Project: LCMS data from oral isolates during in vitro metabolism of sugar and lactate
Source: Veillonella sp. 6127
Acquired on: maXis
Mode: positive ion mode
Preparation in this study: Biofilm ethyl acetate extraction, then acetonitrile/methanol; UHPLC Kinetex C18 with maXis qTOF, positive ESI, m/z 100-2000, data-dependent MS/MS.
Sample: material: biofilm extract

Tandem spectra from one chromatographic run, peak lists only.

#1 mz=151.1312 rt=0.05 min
abundant (above 40% of base peak):
134.0945	135.1034
less abundant (10-40%):
120.0785	132.0023	136.1059	151.1304
low abundance (below 10%):
87.9394	108.0786	110.0093	118.9164	122.0929	130.9611	134.9378	136.1404	137.1104	149.1144

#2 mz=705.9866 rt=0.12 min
abundant (above 40% of base peak):
644.0086
less abundant (10-40%):
214.0283	322.9644	575.9395	582.0259	645.0118	705.9772
low abundance (below 10%):
281.0240	311.8561	365.8878	465.8289	563.0074	565.8207	582.9146	602.0200	619.8508	619.9598	622.0142	637.9474	640.1762	643.8877	685.9899

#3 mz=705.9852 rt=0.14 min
abundant (above 40% of base peak):
644.0080
less abundant (10-40%):
571.9677	602.0120	644.1097	645.0125	705.9749
low abundance (below 10%):
248.9810	365.1382	371.0182	378.8835	451.8083	480.8792	487.3644	538.0544	538.4746	555.9556	574.8795	581.8481	582.0332	592.9419	639.9756	640.5487

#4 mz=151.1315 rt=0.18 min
abundant (above 40% of base peak):
135.1037
less abundant (10-40%):
134.0954	151.1302
low abundance (below 10%):
107.0732	120.0792	132.0012	136.1069	148.1151

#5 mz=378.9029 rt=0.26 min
abundant (above 40% of base peak):
106.9490	174.9370	242.9238
less abundant (10-40%):
108.9478	112.8983	193.0332	196.8780	202.8817	226.9533	238.9042	240.8306	243.9228	245.1459	248.8680	264.8492	298.0560	300.8974	330.8371	332.8383	342.8466
low abundance (below 10%):
266.8578	308.8353

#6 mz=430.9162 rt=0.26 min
abundant (above 40% of base peak):
226.9504
less abundant (10-40%):
122.9249	158.9613	180.8962	227.9541	232.8958	254.8908	258.8975	266.8936	284.8906	294.9444	296.8307	332.8421	342.8687	345.8232	365.1075
low abundance (below 10%):
114.8968	226.8960	301.9754	322.8928	350.8376	386.7879

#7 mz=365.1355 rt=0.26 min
abundant (above 40% of base peak):
112.8946	158.9647	180.8977	186.9093	196.8782	202.8814	203.0516	226.9494	246.1784	260.8380	298.0526
less abundant (10-40%):
164.9253	174.9437	186.0412	204.0558	238.8554	244.8790	277.9132	283.0494	296.8667	303.0173	317.8807

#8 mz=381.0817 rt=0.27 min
abundant (above 40% of base peak):
381.0775
less abundant (10-40%):
106.9503	112.8951	114.8904	174.9385	180.9052	196.8748	202.8872	212.8504	218.8573	242.9239	276.8233	304.8285	330.8156	338.8111
low abundance (below 10%):
122.9212	219.0243	232.8918	244.8687	250.8625	258.8977	260.8451

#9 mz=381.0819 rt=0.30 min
abundant (above 40% of base peak):
164.9284	284.8885	381.0779
less abundant (10-40%):
128.9848	135.0024	142.9471	149.9978	152.9739	166.0235	180.9033	196.8751	219.0359	254.8244	262.9040	264.8977	266.8811	288.8536	302.8197	306.8723	320.1555	320.9501	342.8598

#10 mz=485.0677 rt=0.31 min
abundant (above 40% of base peak):
203.0515	365.1056
less abundant (10-40%):
112.8939	135.0071	142.9522	158.9260	164.9307	180.8987	185.0422	186.9071	192.0224	196.8777	205.0604	258.1008	278.8647	291.1218	298.8177	302.8371	342.9975	358.8412	366.1100	485.0609

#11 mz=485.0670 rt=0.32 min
abundant (above 40% of base peak):
365.1047
less abundant (10-40%):
142.9452	164.9307	180.9028	203.0505	205.0604	300.8627	322.8553	344.7209	365.0620	376.8291	485.0621
low abundance (below 10%):
112.8939	186.9108	187.0441	188.9542	256.8999	278.8827	287.0208	312.8513	338.0287	356.8684

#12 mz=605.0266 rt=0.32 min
abundant (above 40% of base peak):
365.1030
less abundant (10-40%):
158.9410	174.9015	180.9076	182.8894	185.0376	203.0489	236.9547	262.9012	266.9585	270.9468	272.8896	309.0786	324.9916	364.9839	400.8157	410.8466	462.1547	517.0135	535.7439	582.7507	586.6873

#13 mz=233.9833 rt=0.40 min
abundant (above 40% of base peak):
110.0704	160.9906	162.1034	162.9665
less abundant (10-40%):
102.9961	112.0791	113.9791	116.9622	128.9915	142.9497	151.9748	152.9960	158.0240	168.9132	173.0116	176.0918	177.9892	186.9714	188.9806	195.0096	207.1224	217.1125

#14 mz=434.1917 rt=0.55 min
abundant (above 40% of base peak):
434.1864
less abundant (10-40%):
159.0604	201.0704
low abundance (below 10%):
100.0742	144.0113	151.0852	155.0558	155.0781	164.0394	169.0961	173.0778	191.0362	235.0527	239.0361	240.1645	256.1125	267.1803	304.1070	314.1655	335.2241	360.0861	393.1861

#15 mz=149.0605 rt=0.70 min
abundant (above 40% of base peak):
134.0964	135.1041
less abundant (10-40%):
106.0656	120.0816	136.1067
low abundance (below 10%):
100.9542	106.0054	107.0547	117.0701	121.0807	122.0939	124.0135	125.9938	128.0192	128.9476	132.0075	133.0853	136.8447	146.0293

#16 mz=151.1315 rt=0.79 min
abundant (above 40% of base peak):
135.1031
less abundant (10-40%):
120.0804	132.0043	134.0953	136.1074	151.1299
low abundance (below 10%):
107.0711	110.0104	115.0546	121.0855	122.0972	123.0821	133.0095	134.9379	137.0147	138.0907

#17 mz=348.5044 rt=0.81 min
abundant (above 40% of base peak):
185.0392
less abundant (10-40%):
174.9910	182.9620	186.0393	200.0386	208.0436	218.9681	254.9961	266.8869	309.2115	310.1536	323.0678	328.9934
low abundance (below 10%):
146.9712	149.9660	166.9402	185.0001	190.9593	241.0250	271.0582	276.9533	282.9351

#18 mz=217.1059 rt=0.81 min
abundant (above 40% of base peak):
217.1030
less abundant (10-40%):
142.9792	202.0081	204.0641
low abundance (below 10%):
114.9650	116.9753	128.9870	131.0020	135.0047	136.9260	152.9591	158.9209	164.9738	176.1196	185.0597	193.0081	194.0020	195.9306	195.9501	198.1459	199.0602	215.1155

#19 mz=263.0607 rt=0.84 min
abundant (above 40% of base peak):
128.9845	146.0192	155.0275	173.0111	185.0413	191.0225	219.0167	237.0269
less abundant (10-40%):
100.9891	144.9587	145.0165	146.9960	164.0328	165.0065	174.9884	182.0325	186.0452	193.0004	200.0435	201.0031	238.0240	255.0364

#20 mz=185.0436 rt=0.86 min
abundant (above 40% of base peak):
185.0418
less abundant (10-40%):
97.9660	116.9723	141.9584	155.0237
low abundance (below 10%):
101.9485	107.0465	113.0208	113.9655	119.9734	125.9827	126.9675	127.9989	134.9816	140.0175	140.1423	146.9929	157.0299	161.9687	172.0679	176.0061	183.0670

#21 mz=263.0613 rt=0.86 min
abundant (above 40% of base peak):
128.9856	173.0116	185.0417	191.0260	219.0180	237.0271
less abundant (10-40%):
100.9893	110.9759	116.9678	144.9604	146.0234	146.9947	155.0274	156.0301	164.0336	182.0315	183.0173	187.0468	200.0421	201.0064	209.0325	255.0385

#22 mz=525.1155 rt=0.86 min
abundant (above 40% of base peak):
237.0276	363.0591
less abundant (10-40%):
128.9850	146.9932	173.0126	191.0216	209.0307	219.0183	238.0303	255.0383	291.0387	309.0489	310.0562	364.0575	381.0722
low abundance (below 10%):
165.0017	201.0060	207.0201	263.0449	273.0295	292.0441	293.0434

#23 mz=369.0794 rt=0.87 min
abundant (above 40% of base peak):
135.0018	207.0231
less abundant (10-40%):
179.0280	205.0274	225.0332
low abundance (below 10%):
131.9810	133.0102	136.0050	146.9946	149.9465	151.0196	164.9891	208.0246	222.0298	223.0324	226.0370	237.0282	272.0158	272.1078	277.0528	297.0551	349.0110

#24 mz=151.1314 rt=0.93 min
abundant (above 40% of base peak):
134.0942	135.1036	151.1293
less abundant (10-40%):
120.0779	132.0029	136.1086
low abundance (below 10%):
94.0631	104.0064	107.0693	108.0888	109.0760	110.9735	113.9637	117.9611	121.0767	122.0950	123.0976	129.0277	135.0116	146.9929	148.1171	149.1220

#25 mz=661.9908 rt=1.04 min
abundant (above 40% of base peak):
659.9795
less abundant (10-40%):
268.0130	270.9763	365.8571	396.3417	443.8986	485.8714	513.9510	519.8331	525.1283	530.1386	541.9111	549.9603	557.9137	585.9306	589.0371	622.0306	640.9966	641.4955	643.1853	643.5336	657.9823

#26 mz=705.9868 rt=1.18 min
abundant (above 40% of base peak):
644.0101	705.9803
less abundant (10-40%):
205.0348	242.1201	247.0502	247.0721	291.0335	346.8304	359.9731	367.0954	398.9254	448.8097	490.8369	546.9775	588.7186	602.0210	602.0653	603.0108	638.0124	641.7932	645.0101	665.9858

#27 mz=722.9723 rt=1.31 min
abundant (above 40% of base peak):
644.0078
less abundant (10-40%):
282.9422	363.9449	365.4424	479.0479	499.9842	560.8652	602.0289	618.5381	644.0590	644.9584	645.0135	645.9999	703.2565
low abundance (below 10%):
476.9724	502.9077	503.0907	583.6111	600.1504	642.3984	659.1828	722.9678

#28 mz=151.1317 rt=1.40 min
abundant (above 40% of base peak):
135.1038
less abundant (10-40%):
132.0029	134.0963	136.1067	151.1293
low abundance (below 10%):
88.9650	94.0786	106.0030	111.0407	120.0279	120.0812	121.0724	122.0939	124.0201	128.0191	129.0186	130.9473	134.9356	135.0001	143.0005	148.1146	149.1193

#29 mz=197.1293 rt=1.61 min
abundant (above 40% of base peak):
197.1274
less abundant (10-40%):
109.1009	122.0884	130.9974	131.9627	135.9405	138.9973	154.0676	155.0782	156.9625	157.1046	159.0213	165.9593	169.1324	170.1388	176.9827	180.9480	190.9620	195.0149
low abundance (below 10%):
116.9258	118.9206	195.1111

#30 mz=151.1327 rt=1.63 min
abundant (above 40% of base peak):
135.1039
less abundant (10-40%):
134.0967	136.1060	151.1299
low abundance (below 10%):
89.0175	101.9866	104.0186	105.0686	109.0884	110.0082	116.9323	118.9184	120.0798	123.9647	128.0213	131.0725	132.0036	136.0343	136.9285	137.0752	137.1125	148.1122

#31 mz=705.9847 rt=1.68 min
abundant (above 40% of base peak):
644.0079
less abundant (10-40%):
582.0044	602.0168	603.1428	645.0142	690.9975	705.9826
low abundance (below 10%):
351.9529	365.1419	421.1854	426.1461	455.9974	476.9854	480.9839	488.8724	489.4314	515.1702	562.0253	613.4850	635.8276	645.9797	685.9822

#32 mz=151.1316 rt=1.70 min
abundant (above 40% of base peak):
134.0940	135.1026	151.1318
less abundant (10-40%):
110.0079	120.0784	132.0028	136.1069
low abundance (below 10%):
105.0299	108.0847	119.0661	122.0291	128.0147	130.9861	135.1806	137.0753	137.1089	138.9786	146.9978

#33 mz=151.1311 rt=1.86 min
abundant (above 40% of base peak):
135.1036
less abundant (10-40%):
120.0784	132.0039	134.0972	151.1285
low abundance (below 10%):
106.0952	107.0700	110.9715	111.0092	128.0259	130.0175	131.9650	134.0076	134.8614	134.9392	134.9841	135.0048	136.1067	136.9356	137.1126

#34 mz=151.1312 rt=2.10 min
abundant (above 40% of base peak):
135.1034
less abundant (10-40%):
94.0824	105.0666	107.0526	110.9736	111.0060	112.1042	120.0824	121.0833	132.0020	134.0941	135.0394	136.1073	138.0958	144.0615	149.1069	151.1297
low abundance (below 10%):
118.0606	124.0179	135.9707	149.0146

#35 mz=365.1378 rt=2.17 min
abundant (above 40% of base peak):
365.1338
less abundant (10-40%):
197.1219	202.0308	210.0896	211.0600	221.0552	224.0926	239.2302	245.1301	246.9876	260.9606	281.1740	303.3775	313.3795	317.0968	329.3979	341.2159	356.8796	358.8487	359.2560
low abundance (below 10%):
157.0748	232.9371

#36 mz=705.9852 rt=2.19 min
abundant (above 40% of base peak):
644.0081	645.0193
less abundant (10-40%):
226.9738	267.9740	274.0350	312.1653	351.9566	358.0010	395.1898	454.8464	517.9945	537.9989	582.0039	588.0765	602.0082	605.9907	621.6058	634.6539	644.8826	646.0224	701.8007	705.9816

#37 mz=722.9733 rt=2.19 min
abundant (above 40% of base peak):
644.0121
less abundant (10-40%):
162.0320	177.0983	403.7936	442.1854	459.9498	482.8494	487.1139	547.0241	550.1052	582.0209	602.0229	603.0108	616.5450	622.0380	631.9694	643.9227	645.0009	645.0594	651.8047	656.4418	676.7633

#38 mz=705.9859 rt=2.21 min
abundant (above 40% of base peak):
644.0099
less abundant (10-40%):
457.4479	583.0106	602.0198	645.0002	646.0170	705.9780
low abundance (below 10%):
247.0190	435.9844	437.9855	455.9848	456.2016	457.9806	458.1761	519.9969	527.5532	532.9425	542.3563	587.4302	604.5759	624.2734	690.0302

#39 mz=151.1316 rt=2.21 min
abundant (above 40% of base peak):
135.1034
less abundant (10-40%):
110.9739	132.0017	134.0943	151.1279
low abundance (below 10%):
99.0021	105.0678	107.0705	110.0071	119.0444	119.0813	120.0803	121.0834	122.0929	130.9679	132.0794	135.9337	136.1055	136.8658	137.0218	142.9458

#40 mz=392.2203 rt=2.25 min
abundant (above 40% of base peak):
148.1123	210.9098	269.0993	269.9455	292.1348	301.1805	332.0003	348.9976
less abundant (10-40%):
152.0842	187.0224	209.9888	248.9622	255.0978	262.9805	313.8097	318.8679	338.9333	348.0065	348.6788	350.9531	352.1397	360.0073

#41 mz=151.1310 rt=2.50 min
abundant (above 40% of base peak):
134.0957	135.1033
less abundant (10-40%):
110.9761	134.9436	136.1061	151.1287
low abundance (below 10%):
93.0698	94.0709	105.0319	106.0645	110.0092	112.0159	115.0568	120.0803	122.0928	125.0195	130.0198	132.0014	134.0030	135.1459	141.0509

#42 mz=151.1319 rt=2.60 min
abundant (above 40% of base peak):
135.1032
less abundant (10-40%):
120.0791	134.0949	136.1083
low abundance (below 10%):
94.0612	100.9522	103.0527	104.0044	105.0687	106.0030	106.0665	109.0615	110.0079	110.9760	119.0726	122.0950	123.0712	128.9848	132.0028

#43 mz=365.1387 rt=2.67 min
abundant (above 40% of base peak):
365.1332
less abundant (10-40%):
104.9973	105.0340	152.0571	168.9960	204.8582	219.1067	235.0958	243.0625	260.9961	262.8255	277.1142	277.1539	279.8608	303.0692	319.1131	319.9028	323.2403	350.1184	351.0164	362.1855	363.2468

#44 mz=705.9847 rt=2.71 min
abundant (above 40% of base peak):
644.0110
less abundant (10-40%):
129.1056	492.0945	516.3681	602.0125	622.0393	645.0111	702.8346	705.9807
low abundance (below 10%):
157.0973	193.9939	230.1089	414.1897	456.7969	488.9650	538.0452	539.9994	562.0302	580.9556	607.8394	652.3080	670.0188

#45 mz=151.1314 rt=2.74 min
abundant (above 40% of base peak):
134.0968	135.1040
less abundant (10-40%):
120.0808	134.9400	136.1057	151.1304
low abundance (below 10%):
108.0785	108.9846	109.0864	110.9736	116.0495	117.0634	121.9939	124.0778	128.0282	132.0029	137.1093	143.9684

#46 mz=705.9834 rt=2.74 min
abundant (above 40% of base peak):
644.0056
less abundant (10-40%):
211.0687	263.9107	274.9286	284.9477	346.9750	348.8534	394.1539	440.4964	456.1377	478.9129	498.0059	527.6628	536.0021	563.8292	601.4774	602.0210	606.2260	645.0080	658.7793	685.9792	705.9814

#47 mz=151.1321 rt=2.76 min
abundant (above 40% of base peak):
135.1034
less abundant (10-40%):
110.9757	121.0834	122.0950	134.0944	136.1050	151.1337
low abundance (below 10%):
91.0552	94.0670	104.0532	106.0071	108.9057	111.0093	118.9207	120.0800	123.0535	124.0135	128.0183	131.0704	132.0062	137.1126	149.1094

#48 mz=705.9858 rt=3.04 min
abundant (above 40% of base peak):
644.0091
less abundant (10-40%):
135.0002	171.0721	282.9155	380.3337	422.2195	422.9477	432.9520	490.9429	496.0182	506.9326	515.8707	527.9509	582.0594	589.7913	602.0162	610.8361	645.0080	650.9973	663.9640	705.9883
low abundance (below 10%):
242.1233

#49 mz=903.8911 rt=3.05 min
abundant (above 40% of base peak):
644.0102
less abundant (10-40%):
226.9499	256.1127	283.1097	284.1015	285.1291	393.9604	568.2991	605.8341	622.0294	645.0117	651.2305	729.6456	733.5645	832.9643	848.3362
low abundance (below 10%):
223.9438	285.1887	549.9648	581.5602	646.0153	881.9941

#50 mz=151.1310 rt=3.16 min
abundant (above 40% of base peak):
134.0960	135.1030
less abundant (10-40%):
91.0533	120.0788	136.1054	151.1294
low abundance (below 10%):
74.0579	110.9694	116.9302	120.0977	121.0220	122.0290	128.0191	130.9655	132.0084	132.0770	134.9492	136.9052	138.0136

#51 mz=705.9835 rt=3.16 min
abundant (above 40% of base peak):
644.0024
less abundant (10-40%):
430.0414	459.6808	562.4594	595.0710	645.0114	703.8000
low abundance (below 10%):
217.1109	244.1496	278.1387	346.1376	368.8935	384.6695	518.0243	540.6841	543.2555	564.2354	566.9048	578.2434	602.0088	622.0172	657.9773

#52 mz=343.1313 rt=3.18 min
abundant (above 40% of base peak):
343.1283
less abundant (10-40%):
163.0724	177.9786	210.0781	301.9096
low abundance (below 10%):
105.0319	117.0141	128.0777	166.9943	177.0241	179.0928	187.1124	213.0626	216.9291	223.0363	245.1146	256.9350	263.1159	283.0191	301.1650	307.8902	341.2092

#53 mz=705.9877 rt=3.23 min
abundant (above 40% of base peak):
644.0063
less abundant (10-40%):
255.9471	325.0742	378.1245	453.6715	456.1547	474.5805	495.7301	573.9592	602.0341	645.0190	705.9800
low abundance (below 10%):
244.1590	388.8143	396.0646	515.9022	536.9055	547.2755	583.0296	618.2313	631.9493	689.9568

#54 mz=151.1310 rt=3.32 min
abundant (above 40% of base peak):
135.1040
less abundant (10-40%):
120.0784	132.0039	134.0955	136.1059	151.1305
low abundance (below 10%):
104.0126	115.0504	118.0628	122.0928	130.9633	134.0215	134.0699	134.9400	136.1635	139.0513	145.0474

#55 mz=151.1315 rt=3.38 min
abundant (above 40% of base peak):
134.0948	135.1046
less abundant (10-40%):
110.0119	120.0820	132.0067	136.1069	151.1299
low abundance (below 10%):
88.0158	90.9755	109.0885	110.9736	119.0748	122.0598	122.8725	123.9515	128.0169	134.9493	135.1759	136.9332	146.9954

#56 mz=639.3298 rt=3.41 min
abundant (above 40% of base peak):
183.1480	355.1638	355.2576	381.2115	410.2380	428.6643	455.9891	480.4518	496.7614	497.5443	525.2245	530.2399	548.2632	582.2468	585.2524	602.0229	603.0199	612.3001	613.3009	629.2159	637.0881	639.3294

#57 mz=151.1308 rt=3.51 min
abundant (above 40% of base peak):
134.0954	135.1028
less abundant (10-40%):
120.0804	136.1078	151.1319
low abundance (below 10%):
105.0687	106.0683	108.0806	110.0100	110.9694	115.9573	116.9237	125.9671	132.0029	133.0028	133.0877	137.1802	148.1099

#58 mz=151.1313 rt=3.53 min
abundant (above 40% of base peak):
135.1031
less abundant (10-40%):
120.0789	134.0955
low abundance (below 10%):
104.0065	105.0666	106.0051	107.0465	107.0856	110.9763	116.9323	119.9102	125.0151	125.9849	132.0010	132.0817	134.9955	136.0752	136.1055	136.9519	148.1098	149.0608	151.1310

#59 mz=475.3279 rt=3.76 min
abundant (above 40% of base peak):
475.3217
less abundant (10-40%):
458.3122
low abundance (below 10%):
214.1592	219.9883	230.1511	232.9311	266.9877	301.1665	326.0401	338.9074	362.2346	363.1935	374.1566	403.4337	421.8145	432.1653	450.8822	450.9540	452.5456	453.0569	456.0781	465.1759

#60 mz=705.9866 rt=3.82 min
abundant (above 40% of base peak):
644.0069
less abundant (10-40%):
420.9647	461.1668	468.0476	532.0328	562.0126	622.0254	645.0104
low abundance (below 10%):
160.0771	171.1163	357.2180	373.9756	415.9694	427.8979	455.9930	501.0615	502.7914	570.3311	570.9730	602.0161	662.2827	664.0559

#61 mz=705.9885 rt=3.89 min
abundant (above 40% of base peak):
644.0078
less abundant (10-40%):
225.0978	260.1287	315.0023	324.9702	340.1620	351.9716	422.7880	468.3880	501.9932	513.7122	535.9513	555.9742	561.9971	562.0443	602.0263	611.4657	627.9782	634.9999	644.1803	645.0198	699.4670

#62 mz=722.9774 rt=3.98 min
abundant (above 40% of base peak):
644.0104
less abundant (10-40%):
247.1441	413.5053	469.0602	478.2381	482.9675	535.3802	636.8518	642.4489	645.0253	663.9998
low abundance (below 10%):
268.1337	286.1449	325.8677	330.8951	368.2326	454.8762	474.9968	556.9272	646.0282	679.0128	682.0806

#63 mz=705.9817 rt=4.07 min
abundant (above 40% of base peak):
644.0060
less abundant (10-40%):
341.1572	364.1159	544.9642	551.6515	597.9634	605.0555	612.8495	620.9114	631.3543	645.0110	705.9852
low abundance (below 10%):
257.9953	272.9786	411.9327	435.9761	449.1008	518.0015	541.9624	578.5931	602.0289	658.9755
